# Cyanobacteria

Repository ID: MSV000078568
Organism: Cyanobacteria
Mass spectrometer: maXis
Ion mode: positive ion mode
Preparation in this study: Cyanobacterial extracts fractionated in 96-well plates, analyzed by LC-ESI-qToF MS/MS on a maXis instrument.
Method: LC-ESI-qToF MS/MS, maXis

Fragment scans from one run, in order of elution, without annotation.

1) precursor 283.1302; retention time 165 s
m/z 117.0899 (5)
m/z 125.0938 (5)
m/z 140.1049 (6)
m/z 141.0536 (6)
m/z 155.1096 (6)
m/z 171.0258 (7)
m/z 175.0446 (7)
m/z 176.9352 (6)
m/z 183.0284 (6)
m/z 183.0723 (100)
m/z 184.0781 (9)
m/z 205.1954 (7)
m/z 218.9832 (6)
m/z 223.1431 (8)
m/z 227.0774 (8)
m/z 230.1425 (5)
m/z 276.8774 (6)
m/z 281.1944 (8)

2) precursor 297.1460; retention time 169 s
m/z 153.1649 (4)
m/z 167.1025 (4)
m/z 197.0873 (100)
m/z 198.0914 (11)
m/z 219.0963 (5)
m/z 241.0791 (5)
m/z 245.0885 (4)
m/z 257.2404 (6)
m/z 295.1115 (7)

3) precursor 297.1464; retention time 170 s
m/z 197.0878 (100)
m/z 198.0900 (9)
m/z 241.0777 (4)

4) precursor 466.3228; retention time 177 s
m/z 133.1034 (11)
m/z 143.0836 (15)
m/z 156.0681 (11)
m/z 169.1000 (17)
m/z 175.1106 (13)
m/z 199.1470 (12)
m/z 211.1422 (22)
m/z 227.1433 (15)
m/z 337.2543 (15)
m/z 411.8483 (15)
m/z 412.2835 (100)
m/z 413.2886 (25)
m/z 428.1967 (11)
m/z 428.2379 (12)
m/z 430.2913 (52)
m/z 431.2960 (25)
m/z 448.3029 (22)
m/z 463.2038 (12)

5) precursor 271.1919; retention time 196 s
m/z 126.1224 (87)
m/z 140.9519 (76)
m/z 163.1230 (89)
m/z 191.1048 (91)
m/z 192.9362 (96)
m/z 225.0141 (100)
m/z 227.0999 (91)
m/z 227.9736 (83)
m/z 236.9834 (100)
m/z 240.2269 (78)
m/z 269.1328 (91)
m/z 269.1557 (91)

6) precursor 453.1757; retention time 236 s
m/z 155.0874 (66)
m/z 177.0915 (80)
m/z 220.1031 (81)
m/z 231.0629 (80)
m/z 275.1217 (76)
m/z 279.0976 (71)
m/z 279.1209 (61)
m/z 329.1742 (100)
m/z 330.9568 (61)
m/z 370.8788 (68)
m/z 389.1069 (80)
m/z 394.8404 (92)
m/z 398.2014 (78)
m/z 403.1696 (100)
m/z 409.1699 (73)
m/z 426.8426 (61)
m/z 427.6695 (73)
m/z 448.8264 (63)

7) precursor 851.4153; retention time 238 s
m/z 107.9603 (6)
m/z 352.1494 (5)
m/z 418.1897 (5)
m/z 425.9548 (5)
m/z 434.3014 (5)
m/z 436.1408 (5)
m/z 437.1919 (100)
m/z 438.1969 (26)
m/z 439.2007 (11)
m/z 440.2011 (5)
m/z 463.2820 (6)
m/z 666.7435 (6)
m/z 740.8636 (5)
m/z 758.6027 (6)
m/z 766.3300 (5)
m/z 809.5299 (7)

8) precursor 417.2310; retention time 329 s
m/z 175.0739 (14)
m/z 179.0662 (36)
m/z 199.0708 (22)
m/z 205.0788 (15)
m/z 218.1231 (13)
m/z 219.0956 (93)
m/z 220.1013 (12)
m/z 245.1123 (42)
m/z 246.1153 (30)
m/z 259.1284 (93)
m/z 260.1318 (16)
m/z 273.1390 (12)
m/z 285.1435 (18)
m/z 313.1754 (22)
m/z 353.1707 (17)
m/z 354.1727 (14)
m/z 371.1817 (100)
m/z 372.1829 (31)

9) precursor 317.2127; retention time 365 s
m/z 51.9451 (52)
m/z 106.0846 (48)
m/z 107.0832 (70)
m/z 117.0685 (50)
m/z 121.0996 (45)
m/z 173.0597 (48)
m/z 187.1063 (49)
m/z 195.1156 (45)
m/z 199.1127 (48)
m/z 215.8044 (62)
m/z 239.1672 (54)
m/z 242.2830 (44)
m/z 248.1707 (44)
m/z 249.0368 (68)
m/z 256.3039 (49)
m/z 272.0208 (75)
m/z 279.1677 (64)
m/z 315.1907 (100)

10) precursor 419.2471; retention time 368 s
m/z 135.0741 (8)
m/z 178.0930 (7)
m/z 179.0668 (37)
m/z 180.0691 (5)
m/z 193.0807 (8)
m/z 194.0894 (9)
m/z 208.1060 (5)
m/z 219.0978 (100)
m/z 220.1000 (10)
m/z 235.0935 (7)
m/z 245.1101 (5)
m/z 247.1285 (16)
m/z 248.1335 (6)
m/z 273.1438 (24)
m/z 274.1498 (5)
m/z 287.1617 (7)
m/z 331.1487 (11)
m/z 417.2217 (6)

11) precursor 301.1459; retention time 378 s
m/z 145.0984 (100)
m/z 189.1235 (39)
m/z 199.1142 (40)
m/z 199.1451 (37)
m/z 201.1613 (41)
m/z 213.1531 (73)
m/z 230.9283 (40)
m/z 242.1900 (42)
m/z 243.1915 (38)
m/z 257.2249 (51)
m/z 260.9124 (37)
m/z 269.0677 (38)
m/z 269.2179 (36)
m/z 285.2091 (35)
m/z 299.2018 (38)

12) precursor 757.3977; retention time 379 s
m/z 105.0681 (9)
m/z 107.0862 (9)
m/z 177.1232 (9)
m/z 226.1382 (10)
m/z 308.2061 (9)
m/z 325.2157 (13)
m/z 327.2126 (9)
m/z 331.1524 (9)
m/z 335.0757 (9)
m/z 335.1230 (99)
m/z 336.1270 (33)
m/z 362.9277 (10)
m/z 367.2227 (12)
m/z 368.2306 (14)
m/z 369.2367 (19)
m/z 445.2560 (100)
m/z 445.3712 (10)
m/z 446.2581 (25)

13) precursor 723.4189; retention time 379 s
m/z 95.0779 (6)
m/z 107.0831 (6)
m/z 136.0890 (6)
m/z 157.1002 (8)
m/z 285.2218 (7)
m/z 301.1397 (24)
m/z 307.2111 (10)
m/z 309.2173 (10)
m/z 364.2712 (6)
m/z 367.2220 (19)
m/z 369.2493 (7)
m/z 385.2400 (9)
m/z 386.2304 (8)
m/z 427.2451 (6)
m/z 428.2486 (9)
m/z 445.2552 (100)
m/z 446.2576 (32)
m/z 447.2665 (7)

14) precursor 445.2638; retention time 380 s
m/z 109.0999 (7)
m/z 133.1014 (12)
m/z 135.1124 (17)
m/z 145.1021 (9)
m/z 173.1331 (7)
m/z 267.2137 (9)
m/z 285.2185 (11)
m/z 308.2056 (9)
m/z 309.2146 (16)
m/z 325.2117 (9)
m/z 367.2225 (100)
m/z 368.2294 (42)
m/z 369.2322 (25)
m/z 383.2182 (15)
m/z 385.2328 (28)
m/z 386.2436 (10)
m/z 428.2541 (12)
m/z 443.2356 (12)

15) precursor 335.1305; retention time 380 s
m/z 137.0566 (44)
m/z 166.0852 (51)
m/z 181.0894 (51)
m/z 223.1312 (57)
m/z 229.1592 (47)
m/z 231.0462 (43)
m/z 231.1249 (51)
m/z 232.1413 (100)
m/z 271.1578 (94)
m/z 301.2053 (47)
m/z 302.1318 (51)
m/z 317.1523 (52)
m/z 333.2015 (40)

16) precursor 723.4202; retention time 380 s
m/z 171.1117 (5)
m/z 301.1377 (25)
m/z 302.1376 (4)
m/z 307.1995 (6)
m/z 308.2173 (4)
m/z 309.2131 (7)
m/z 325.2102 (6)
m/z 367.2196 (16)
m/z 368.2270 (7)
m/z 369.2305 (8)
m/z 385.2293 (6)
m/z 445.2554 (100)
m/z 445.3206 (4)
m/z 446.2572 (29)
m/z 447.2590 (7)

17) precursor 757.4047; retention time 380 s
m/z 133.1010 (12)
m/z 191.1089 (10)
m/z 238.2167 (12)
m/z 303.2336 (10)
m/z 308.2081 (10)
m/z 333.1976 (24)
m/z 335.1226 (86)
m/z 336.1306 (39)
m/z 367.2226 (32)
m/z 368.2301 (15)
m/z 385.2395 (13)
m/z 386.2426 (10)
m/z 428.2496 (14)
m/z 443.2297 (13)
m/z 445.2531 (100)
m/z 446.2559 (47)
m/z 447.2547 (11)
m/z 637.7252 (9)

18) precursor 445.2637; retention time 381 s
m/z 123.1141 (21)
m/z 145.0960 (23)
m/z 147.1145 (12)
m/z 257.2210 (12)
m/z 283.1709 (12)
m/z 309.2173 (25)
m/z 325.2132 (12)
m/z 340.2401 (14)
m/z 353.2011 (12)
m/z 363.2509 (12)
m/z 367.2220 (100)
m/z 368.2282 (68)
m/z 369.2314 (28)
m/z 383.2168 (27)
m/z 385.2332 (41)
m/z 386.2372 (26)
m/z 413.2344 (12)
m/z 428.2502 (26)

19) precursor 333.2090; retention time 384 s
m/z 152.0786 (4)
m/z 191.1023 (7)
m/z 231.1353 (4)
m/z 232.1420 (100)
m/z 233.1448 (16)
m/z 264.1325 (10)
m/z 273.1432 (5)

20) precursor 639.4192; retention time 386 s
m/z 133.0986 (9)
m/z 166.1030 (12)
m/z 191.1010 (10)
m/z 231.1307 (9)
m/z 232.1429 (24)
m/z 235.1300 (9)
m/z 247.2117 (10)
m/z 249.1388 (13)
m/z 273.1455 (22)
m/z 316.2047 (10)
m/z 333.0635 (10)
m/z 333.2031 (100)
m/z 333.7431 (11)
m/z 334.2181 (11)
m/z 472.7931 (9)
m/z 526.8288 (10)
m/z 577.3840 (12)
m/z 637.3950 (26)

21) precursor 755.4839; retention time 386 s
m/z 191.1009 (4)
m/z 232.1433 (20)
m/z 233.1432 (5)
m/z 264.1321 (5)
m/z 273.1444 (13)
m/z 309.2151 (8)
m/z 325.2110 (9)
m/z 327.1899 (4)
m/z 333.2014 (100)
m/z 334.2045 (18)
m/z 367.2237 (14)
m/z 368.2200 (6)
m/z 369.2343 (5)
m/z 385.2353 (9)
m/z 427.2439 (5)
m/z 428.2468 (4)
m/z 445.2531 (51)
m/z 446.2565 (14)

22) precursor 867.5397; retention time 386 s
m/z 227.1748 (9)
m/z 285.2262 (9)
m/z 307.1998 (18)
m/z 308.2144 (15)
m/z 309.2128 (13)
m/z 325.2110 (20)
m/z 327.1902 (9)
m/z 367.2224 (52)
m/z 368.2214 (17)
m/z 369.2322 (19)
m/z 385.2338 (18)
m/z 427.2437 (15)
m/z 428.2423 (13)
m/z 429.2619 (9)
m/z 443.2361 (17)
m/z 445.2543 (100)
m/z 446.2549 (42)
m/z 447.2520 (12)

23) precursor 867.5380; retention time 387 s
m/z 107.0831 (6)
m/z 161.1335 (7)
m/z 173.0945 (6)
m/z 307.2049 (8)
m/z 308.2105 (8)
m/z 309.2201 (18)
m/z 325.2156 (14)
m/z 367.2196 (32)
m/z 367.2553 (6)
m/z 368.2270 (12)
m/z 369.2372 (16)
m/z 385.2319 (18)
m/z 419.2402 (6)
m/z 426.3489 (6)
m/z 428.2613 (9)
m/z 445.2532 (100)
m/z 446.2563 (44)
m/z 447.2615 (9)

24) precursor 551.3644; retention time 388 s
m/z 155.0650 (41)
m/z 158.9606 (48)
m/z 171.0805 (40)
m/z 175.1158 (39)
m/z 176.0758 (37)
m/z 199.0973 (52)
m/z 238.1308 (44)
m/z 270.3097 (43)
m/z 274.1553 (49)
m/z 335.1230 (43)
m/z 371.1143 (58)
m/z 417.1565 (41)
m/z 439.2764 (41)
m/z 465.2466 (100)
m/z 476.1841 (39)
m/z 503.1941 (39)
m/z 534.5048 (39)
m/z 538.2155 (60)

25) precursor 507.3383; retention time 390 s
m/z 183.0982 (100)
m/z 195.0345 (74)
m/z 203.0483 (83)
m/z 211.0556 (81)
m/z 228.1267 (83)
m/z 273.1539 (69)
m/z 316.8650 (80)
m/z 372.1574 (85)
m/z 375.1777 (70)
m/z 397.0899 (83)
m/z 403.8446 (74)
m/z 419.8840 (96)
m/z 421.2181 (78)
m/z 453.9213 (74)
m/z 467.8033 (69)
m/z 469.1604 (81)
m/z 497.2372 (72)
m/z 505.3502 (94)

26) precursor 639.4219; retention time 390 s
m/z 119.0470 (7)
m/z 192.1075 (13)
m/z 206.0972 (6)
m/z 209.1183 (7)
m/z 218.0877 (7)
m/z 232.1390 (6)
m/z 233.1078 (14)
m/z 234.1148 (7)
m/z 247.1263 (7)
m/z 248.1263 (7)
m/z 272.1367 (8)
m/z 273.1427 (14)
m/z 289.1397 (17)
m/z 316.2036 (19)
m/z 332.1892 (7)
m/z 333.1997 (100)
m/z 347.1913 (6)
m/z 624.3152 (7)

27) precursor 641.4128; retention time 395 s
m/z 192.1095 (6)
m/z 193.0827 (15)
m/z 233.1132 (21)
m/z 234.1143 (7)
m/z 249.1089 (6)
m/z 315.1930 (13)
m/z 333.2022 (100)
m/z 334.2053 (24)

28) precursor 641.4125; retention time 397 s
m/z 193.0817 (49)
m/z 194.0878 (8)
m/z 233.1144 (9)
m/z 273.1463 (6)
m/z 316.1974 (6)
m/z 333.2037 (100)
m/z 334.2058 (16)
m/z 639.4102 (7)

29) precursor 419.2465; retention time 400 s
m/z 147.0372 (14)
m/z 179.0667 (21)
m/z 193.0823 (16)
m/z 194.0898 (15)
m/z 210.1478 (16)
m/z 219.0966 (70)
m/z 220.0997 (22)
m/z 233.1096 (22)
m/z 246.1234 (22)
m/z 251.0877 (19)
m/z 279.1173 (17)
m/z 287.1609 (16)
m/z 291.1185 (35)
m/z 331.1496 (35)
m/z 385.2322 (100)
m/z 386.2350 (22)
m/z 417.2201 (24)
m/z 417.2984 (14)

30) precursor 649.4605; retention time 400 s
m/z 160.9618 (48)
m/z 193.0827 (69)
m/z 226.9589 (52)
m/z 243.0764 (48)
m/z 275.2040 (52)
m/z 333.2053 (100)
m/z 339.1486 (52)
m/z 339.1891 (52)
m/z 340.1918 (61)
m/z 343.1387 (51)
m/z 375.2473 (63)
m/z 420.2433 (65)
m/z 446.2660 (53)
m/z 461.1548 (57)
m/z 482.9921 (57)
m/z 594.7797 (49)
m/z 645.4990 (51)
m/z 647.4018 (59)
